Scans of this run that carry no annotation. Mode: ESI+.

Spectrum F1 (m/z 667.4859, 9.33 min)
strong (>30%): 664.9302 665.4318 665.9317
medium (5-30%): 240.8498 269.8868 656.4103 656.9162 657.4141 658.8911 659.3951
weak (<5%): 214.7935 298.9312 327.9682 657.9173 659.8944 664.4189

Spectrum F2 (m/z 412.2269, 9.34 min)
strong (>30%): 177.2021
medium (5-30%): 105.0979 178.2053 201.2377 202.2404 273.3412 377.4336
weak (<5%): 101.1244 106.1006 111.1129 123.1232 129.1346 273.1968 274.3405 378.4408 396.4536

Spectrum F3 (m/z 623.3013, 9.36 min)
strong (>30%): 620.6962 621.7101
medium (5-30%): 91.1212 103.1343 111.1469 112.1155 121.1454 123.1610 161.1994 183.2084 195.2212 237.2929 269.8904 281.3068 294.3604 313.3877 603.6901 608.9459 620.1832 620.8500 620.8904 621.5291

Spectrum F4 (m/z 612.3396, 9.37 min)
strong (>30%): 177.2015 273.3408 377.4334 401.4695
medium (5-30%): 101.1222 105.0994 111.1136 123.1204 129.1337 178.2048 183.2204 201.2391 378.4372 395.4609 402.4743 403.4846 473.5717 577.6635 578.6685 595.6851 596.6922 597.6893

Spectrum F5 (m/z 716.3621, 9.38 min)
strong (>30%): 177.2016 377.4320
medium (5-30%): 105.0989 123.1203 178.2065 378.4355 577.6625 713.8238 714.8281
weak (<5%): 106.1041 111.1138 129.1344 201.2379 505.5586 506.5692 523.5745 578.6746 579.6735 699.7723 700.7833

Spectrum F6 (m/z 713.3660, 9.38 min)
strong (>30%): 177.2021 377.4328
medium (5-30%): 105.0983 106.1038 111.1132 123.1205 178.2055 378.4354 505.5598 577.6653 578.6683 699.7775
weak (<5%): 255.3204 273.3350 295.3378 395.4391 441.4861 495.5693 579.6553 641.7363 700.7971 711.5071

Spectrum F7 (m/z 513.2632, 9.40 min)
strong (>30%): 177.2019
medium (5-30%): 105.0989 377.4332
weak (<5%): 123.1206 175.1263 178.2069

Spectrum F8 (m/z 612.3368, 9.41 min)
strong (>30%): 177.2018 377.4340 401.4693
medium (5-30%): 101.1228 105.0992 106.1024 111.1121 123.1192 129.1335 178.2048 201.2381 273.3413 378.4378 395.4512 402.4726 473.5747 505.5555 577.6616 578.6638 595.6832 596.6934
weak (<5%): 597.6869

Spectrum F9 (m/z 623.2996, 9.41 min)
strong (>30%): 620.6954 621.7078
medium (5-30%): 105.0981 105.1353 155.2048 177.1985 195.2304 197.2390 213.2608 279.2891 283.2984 320.3903 371.8438 399.4835 423.4694 521.5331 588.8990 602.7044 603.7063 603.8349 619.6852 620.5250

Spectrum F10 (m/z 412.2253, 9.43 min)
strong (>30%): 177.2022
medium (5-30%): 105.0988 178.2050 195.2206 201.2377 273.3403 377.4341
weak (<5%): 101.1215 106.1002 111.1145 123.1228 129.1338 179.2099 273.2011 395.4531

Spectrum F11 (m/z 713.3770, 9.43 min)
strong (>30%): 177.2019 377.4336
medium (5-30%): 105.0989 106.1037 123.1214 178.2055 378.4400 505.5603 577.6642 578.6713 699.7773
weak (<5%): 111.1144 129.1369 183.2153 202.2416 255.3146 379.4414 424.4885 441.4872 495.5742 700.7859 711.0021

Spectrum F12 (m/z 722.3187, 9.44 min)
strong (>30%): 105.0980 123.1204 177.2012
medium (5-30%): 78.0945 111.1100 112.1177 123.1566 178.2077 179.2140 345.3497 365.3630 381.3553 399.4294 477.5448 599.6636 690.5249 702.8029 708.9851 719.6556 719.7973 719.9980 720.4502

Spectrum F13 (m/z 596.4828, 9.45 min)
strong (>30%): 105.0988 177.2025 183.2158 195.2273 377.4324
medium (5-30%): 95.1070 111.1498 117.1426 123.1571 167.2137 201.2415 213.2454 252.2957 273.3402 291.2570 293.3604 401.4704 473.5748 577.6567 593.6472 593.7889 593.8820

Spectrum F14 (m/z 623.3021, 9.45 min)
strong (>30%): 621.7060
medium (5-30%): 131.1642 161.1856 176.1761 177.2036 183.2169 202.2422 212.8017 214.7878 221.2805 237.2839 240.8540 324.7626 328.8937 415.0923 496.6586 523.6851 588.9072 592.8259 603.6973 620.7006

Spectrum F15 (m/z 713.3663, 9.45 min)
strong (>30%): 105.0992 177.2020 377.4336
medium (5-30%): 123.1201 178.2049 378.4385 505.5601 577.6625 578.6798 699.7792
weak (<5%): 101.1236 111.1127 129.1337 183.2147 201.2384 261.2697 295.3613 401.4822 495.5773 506.5845 700.7786 711.0427

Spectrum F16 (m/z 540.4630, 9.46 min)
strong (>30%): 193.2439 211.2645 522.8156
medium (5-30%): 113.1305 175.2210 176.2235 177.2011 194.2460 212.2707 327.4080 377.4357 378.4382 401.4697 492.7890 493.7092 504.7962 505.7939 523.8224 525.8353 537.5276 538.5275 538.7829

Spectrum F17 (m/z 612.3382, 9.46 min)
strong (>30%): 177.2017 377.4354 401.4717
medium (5-30%): 105.0980 111.1118 123.1188 129.1346 178.2051 201.2384 273.3407 274.3447 378.4361 402.4755 473.5709 505.5534 577.6694 578.6721 595.6873 596.6901
weak (<5%): 101.1238 106.1028 579.6615

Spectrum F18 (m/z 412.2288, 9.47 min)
strong (>30%): 177.2023
medium (5-30%): 105.0984 178.2054 195.2235 201.2387 273.2007 273.3416 377.4338
weak (<5%): 106.1044 123.1202 129.1320 202.2448 274.3450 378.4325 395.4590

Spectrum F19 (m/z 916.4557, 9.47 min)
strong (>30%): 105.0989 177.2021 377.4350
medium (5-30%): 111.1137 123.1203 129.1365 178.2055 183.2161 201.2388 255.3206 345.3486 378.4364 495.5691 545.5786 577.6652 578.6717 599.6622 641.7294 678.4122 790.5059 799.8979 914.0549

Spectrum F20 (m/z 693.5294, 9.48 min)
strong (>30%): 115.1471 209.1992 365.3662 502.6821 623.6960 643.9373 673.8167 685.4489 685.9482 686.0845 686.4490 688.4284 690.9603 691.9000 691.9598

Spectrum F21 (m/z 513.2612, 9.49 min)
strong (>30%): 177.2024
medium (5-30%): 105.0992 377.4332
weak (<5%): 123.1210 175.1249 178.2054 378.4350

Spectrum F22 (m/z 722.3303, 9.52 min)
strong (>30%): 105.0985 177.2023
medium (5-30%): 106.1014 111.1136 123.1205 178.2060 240.8506 345.3462 377.4245 399.4341 400.4317 417.4492 521.5363 580.6806 599.6686 600.6532

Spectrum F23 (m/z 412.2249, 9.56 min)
strong (>30%): 177.2020
medium (5-30%): 105.0986 123.1191 178.2068 201.2383 273.3384 377.4336
weak (<5%): 106.1034 111.1127 179.2094 183.2134 195.2223 252.2069 273.1981 274.3440 378.4456

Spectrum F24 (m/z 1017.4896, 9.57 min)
strong (>30%): 101.1211 105.0965 111.1129 177.2003 178.2054 201.2430 202.2409 345.3483 378.4362 441.5001 442.4973 545.5754 577.6509 599.6619 641.7134 746.8118 777.9045 800.8893 841.9557 946.0247 1014.2051 1015.1989

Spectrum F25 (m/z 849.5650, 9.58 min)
strong (>30%): 116.1437 117.1597 128.1387 177.2002 193.2457 269.8773 298.9264 351.4340 365.3679 393.7760 429.4070 430.5081 504.6904 521.4750 617.6696 723.8764 724.8745 724.9601 725.9296 732.9985 800.0761 847.1354

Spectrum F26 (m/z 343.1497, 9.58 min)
strong (>30%): 163.1769
medium (5-30%): 105.0984 106.0980 145.1623 177.2054 178.2026 217.2312 327.2851 341.4066

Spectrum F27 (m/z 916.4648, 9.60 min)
strong (>30%): 105.0985 177.2010 377.4331 914.0544
medium (5-30%): 111.1125 123.1195 129.1343 178.2082 183.2174 201.2374 255.3207 378.4411 545.5843 577.6611 578.6619 678.3979 695.7909 705.8073 723.8219 777.9026 790.4946 799.8976

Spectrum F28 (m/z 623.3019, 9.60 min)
strong (>30%): 620.6996 621.7087
medium (5-30%): 105.1003 121.1387 133.1761 137.1762 153.1625 171.2117 177.2070 178.2052 181.2057 211.2670 281.3000 293.3546 298.9503 299.9174 345.9562 349.3938 371.1498 371.4556 417.4419 517.8118

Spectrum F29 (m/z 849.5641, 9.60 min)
strong (>30%): 105.0945 126.1541 177.2058 264.8466 320.6679 365.3601 377.4454 417.4736 457.5522 475.6503 478.9917 569.7008 571.7105 577.7333 596.7657 655.9175 723.8811 724.8946 735.9843 846.6321 847.0114 847.1628

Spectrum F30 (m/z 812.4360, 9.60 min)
strong (>30%): 105.0986 111.1127 177.2004 201.2383 273.3391 377.4322 401.4694 417.4515 577.6628 601.7043
medium (5-30%): 101.1220 129.1350 269.8879 365.3648 395.4531 418.4578 473.5785 673.8063 777.8943 795.9302 810.1357 810.6181

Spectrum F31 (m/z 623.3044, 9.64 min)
strong (>30%): 620.6906 621.7057
medium (5-30%): 105.0354 105.0964 111.1112 163.2142 177.2020 201.2350 272.8718 281.3235 295.3610 327.9635 377.3596 405.6525 525.7072 581.8267 603.3358 603.9417 619.6846 619.8580 621.5012

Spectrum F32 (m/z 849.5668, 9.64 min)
strong (>30%): 129.1357 130.1366 177.2084 189.1265 219.2290 319.3445 366.4179 382.8578 384.4120 385.4070 419.4754 491.5697 505.4221 513.5547 531.6886 532.6888 555.7085 577.7292 618.7130 641.7990 723.8773 847.1589

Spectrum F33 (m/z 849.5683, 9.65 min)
strong (>30%): 154.1906 166.2030 177.2009 197.2418 365.3565 383.4070 435.9349 458.5440 521.5507 529.6040 544.7085 569.7056 579.7744 713.7943 723.8868 724.8985 808.4855 829.9050 846.1589 847.1469 847.8666 848.0417

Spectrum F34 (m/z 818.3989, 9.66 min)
strong (>30%): 177.2006 365.3636 441.4846
medium (5-30%): 105.0992 111.1133 123.1227 129.1351 178.2045 201.2387 273.3351 366.3713 401.4692 495.5697 545.5834 546.5889 577.6707 599.6707 600.6596 642.7414 695.8015 745.8161 801.9345

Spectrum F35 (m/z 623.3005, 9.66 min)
strong (>30%): 621.7078
medium (5-30%): 101.1224 123.1212 153.1896 177.1965 178.2037 209.2479 261.8741 275.3347 402.4782 415.0797 417.4532 423.4644 484.1635 513.6161 522.5439 525.2285 581.8123 603.7131 619.6915 620.6891 621.5361

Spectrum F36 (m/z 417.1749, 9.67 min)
strong (>30%): 401.4698
medium (5-30%): 177.2026 201.2367 402.4743
weak (<5%): 105.0996 111.1142 403.4755

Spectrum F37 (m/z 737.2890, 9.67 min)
strong (>30%): 101.1196 123.1588 129.1358 131.1619 177.1992 191.2329 209.2480 211.8163 225.2774 269.8872 298.9437 365.3604 378.4268 381.8390 463.1252 494.6879 505.1866 649.9315 684.9544 723.0051 734.0316 735.0247

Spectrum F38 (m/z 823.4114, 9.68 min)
strong (>30%): 201.2395 365.3654 477.5481 599.6572 617.6904 618.6783 790.1057 819.9224 820.9299
medium (5-30%): 121.1410 130.1457 165.1944 187.2277 211.8192 212.8044 323.1016 366.3713 399.4281 441.4962 539.7350 580.6953 802.9549

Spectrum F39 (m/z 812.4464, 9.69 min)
strong (>30%): 111.1132 177.2024 201.2395 273.3416 377.4354 401.4657 601.7004
medium (5-30%): 105.0982 123.1213 129.1348 178.2077 183.2136 202.2424 378.4391 417.4497 473.5722 577.6623 578.6664 777.8983 795.9239 796.9340 809.2035

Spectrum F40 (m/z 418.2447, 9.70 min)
strong (>30%): 401.4695
medium (5-30%): 111.1141 177.2023 201.2407 402.4745
weak (<5%): 101.1211 105.0966 112.1177 149.1210 273.3412 403.4767

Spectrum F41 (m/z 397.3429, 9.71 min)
strong (>30%): 105.1006 177.2017
medium (5-30%): 106.1021 111.1117 123.1202 128.1434 177.2310 178.2071 195.2471 196.2439 199.2054 201.2410 273.2006 313.3621 314.3533 338.3344 377.4290
weak (<5%): 378.4366

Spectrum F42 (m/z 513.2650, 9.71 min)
strong (>30%): 177.2024
medium (5-30%): 105.0989 123.1202 178.2070 377.4338
weak (<5%): 378.4422 499.5488

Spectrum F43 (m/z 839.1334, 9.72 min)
strong (>30%): 663.0342 836.0786 837.0906
medium (5-30%): 101.1205 365.3609 401.0993 402.4746 473.4218 474.5757 541.4626 701.4012 747.0057 830.6508 835.9919 836.2235 836.6576 837.0288

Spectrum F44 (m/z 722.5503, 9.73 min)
strong (>30%): 177.2010 345.3463 399.4274 545.5767 599.6608 600.6689
medium (5-30%): 105.0997 381.3450 719.8265

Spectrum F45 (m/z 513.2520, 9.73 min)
strong (>30%): 177.2020
medium (5-30%): 105.0985 123.1203 178.2070 377.4316
weak (<5%): 106.1013 378.4350

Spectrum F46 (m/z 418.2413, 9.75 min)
strong (>30%): 401.4702
medium (5-30%): 111.1132 149.1185 177.2041 402.4730 403.4796
weak (<5%): 105.0970 129.1373 178.2108 201.2410

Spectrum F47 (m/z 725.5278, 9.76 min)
strong (>30%): 722.7805 723.7825
medium (5-30%): 721.7746 723.0070 723.5112 724.0121
weak (<5%): 177.2010 337.3187 600.6681

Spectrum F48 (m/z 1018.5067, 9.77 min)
strong (>30%): 105.0984 111.1145 123.1207 177.2009 201.2397 255.3173 273.3427 371.3990 495.5728 545.5732 599.6592 600.6597 641.7154 642.7299 695.8004 745.8028 799.8905 896.0306 897.0217
medium (5-30%): 377.4332 946.0511 1015.1968

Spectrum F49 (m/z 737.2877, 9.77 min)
strong (>30%): 105.1332 161.1930 173.1847 177.2020 219.0582 240.8507 247.2539 251.2131 267.3154 269.8879 270.8780 312.9582 373.1411 377.4247 381.4636 401.4655 469.5500 511.6843 517.6082 593.8669 729.8588 734.8842

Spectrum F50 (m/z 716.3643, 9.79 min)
strong (>30%): 105.0987 177.2014 377.4330
medium (5-30%): 123.1220 178.2069 378.4373 505.5602 577.6646 578.6613 699.7811 713.8231 714.8243
weak (<5%): 111.1122 183.2164 201.2378 506.5659 523.5795 579.6620 700.7731

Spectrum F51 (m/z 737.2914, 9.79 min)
strong (>30%): 105.1028 107.1165 109.1328 111.1133 165.1944 177.2002 201.2449 211.8163 234.2910 298.9299 359.9861 401.4616 418.4619 445.1350 473.5648 485.5782 576.8103 577.6737 636.7370 685.3761 734.8061 735.7635

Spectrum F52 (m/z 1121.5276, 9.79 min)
strong (>30%): 177.2014 178.2064 183.2171 255.3218 377.4319 545.5786 599.6683 745.8073 746.8147 747.8296 799.8959 800.8836 1000.1281 1001.1898 1118.2820 1119.2784
medium (5-30%): 241.2769 546.5845 548.6007 600.6694 1001.1255 1117.2531

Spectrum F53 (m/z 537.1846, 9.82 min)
strong (>30%): 94.1241 101.1184 102.1269 105.0966 108.1481 129.1358 177.1997 187.2304 199.2240 209.1933 243.3076 254.3117 266.1267 273.3418 378.3610 453.0711 473.5650 491.5959 500.8013 505.5863 518.8207 519.8286

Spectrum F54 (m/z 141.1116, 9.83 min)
strong (>30%): 112.1562
medium (5-30%): 98.1321

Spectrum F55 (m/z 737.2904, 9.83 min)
strong (>30%): 95.1080 105.0992 117.1597 142.1636 173.1847 197.2334 201.2336 237.2990 240.8569 245.2908 269.8881 285.1861 343.1471 366.0259 398.3872 421.4819 498.1086 577.6990 705.0292 723.8228 734.6903 735.0030

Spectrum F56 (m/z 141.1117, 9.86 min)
strong (>30%): 112.1568
medium (5-30%): 98.1334 99.1523 113.1589 116.0302 117.0457 139.2033

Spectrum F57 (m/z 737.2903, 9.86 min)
strong (>30%): 199.2244 201.2377 203.2333 222.7770 244.0964 272.3236 277.3119 302.7659 308.3386 323.3377 327.9674 337.3204 365.3642 417.4586 418.4377 421.4903 590.2283 721.0356 733.8339 733.9955 734.9881 735.3216

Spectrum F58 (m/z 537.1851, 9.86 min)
strong (>30%): 116.1524 243.2426 255.2102 273.3363 400.3548 518.8140 519.8224
medium (5-30%): 107.1186 183.0094 199.2272 201.2412 337.3134 380.2514 418.4621 466.5257 473.5620 513.3191 518.5321 520.7581 520.8354 522.7660 535.5790

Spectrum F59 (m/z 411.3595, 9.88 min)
strong (>30%): 105.0656 177.1455
medium (5-30%): 178.1473 201.1734 202.1825 251.1259 252.1242 273.1084 273.2536 377.3134
weak (<5%): 95.1157 108.0023 129.0972 143.1313 147.1308 147.1597 163.1627 196.1700 253.1261 271.1493 378.3166 396.3272

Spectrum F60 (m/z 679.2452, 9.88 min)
strong (>30%): 337.2103 365.2507
medium (5-30%): 283.3541 338.2134 366.2530 367.2542
weak (<5%): 115.1470 139.1217 161.1648 185.1855 221.1957 239.2467 276.2383 284.3506 296.3553 345.7805 365.3121 404.9640 429.3704 610.2276 667.2122 677.5588

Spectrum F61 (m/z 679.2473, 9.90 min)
strong (>30%): 337.1038 365.1335
medium (5-30%): 338.1083 366.1374
weak (<5%): 105.0383 106.9501 125.0763 125.0941 158.9584 166.9704 195.1375 217.0852 242.9214 259.1740 271.7153 311.9383 364.8864 367.1445 368.1598 415.3278 620.2963 677.5120

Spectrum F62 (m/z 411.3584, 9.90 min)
strong (>30%): 177.0888 411.3607
medium (5-30%): 98.0611 105.0322 123.0457 141.1227 175.1109 178.0929 201.1119 251.0460 273.1684 377.1966
weak (<5%): 126.1392 157.0989 177.1637 227.1771 271.1487 273.0299 275.2645 301.1512 339.2180 367.0658

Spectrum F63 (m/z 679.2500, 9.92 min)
strong (>30%): 337.1018 365.1351 366.1357
medium (5-30%): 111.0430 133.0942 177.0948 214.9140 216.8683 257.8664 265.0966 273.8134 275.0814 337.8571 338.1106 365.9503 366.1824 378.2067 399.7912 403.1374 584.0505 594.9114 676.7821

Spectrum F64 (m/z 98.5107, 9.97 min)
strong (>30%): 89.0373 90.0059
medium (5-30%): 91.8849

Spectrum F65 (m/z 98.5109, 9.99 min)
strong (>30%): 90.0040 95.9501 96.9557

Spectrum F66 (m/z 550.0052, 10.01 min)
strong (>30%): 526.9899 538.5001
medium (5-30%): 113.9614 115.9590 133.9680 187.0003 355.0110 361.9523 453.9440 517.9867 524.9688 525.9557 525.9916 526.4978 527.4902 527.9958 529.4933 534.6383 534.9969 539.0013 539.5038 540.4976

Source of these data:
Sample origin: Homo sapiens
Instrument: maXis
Material: skin swab
Title: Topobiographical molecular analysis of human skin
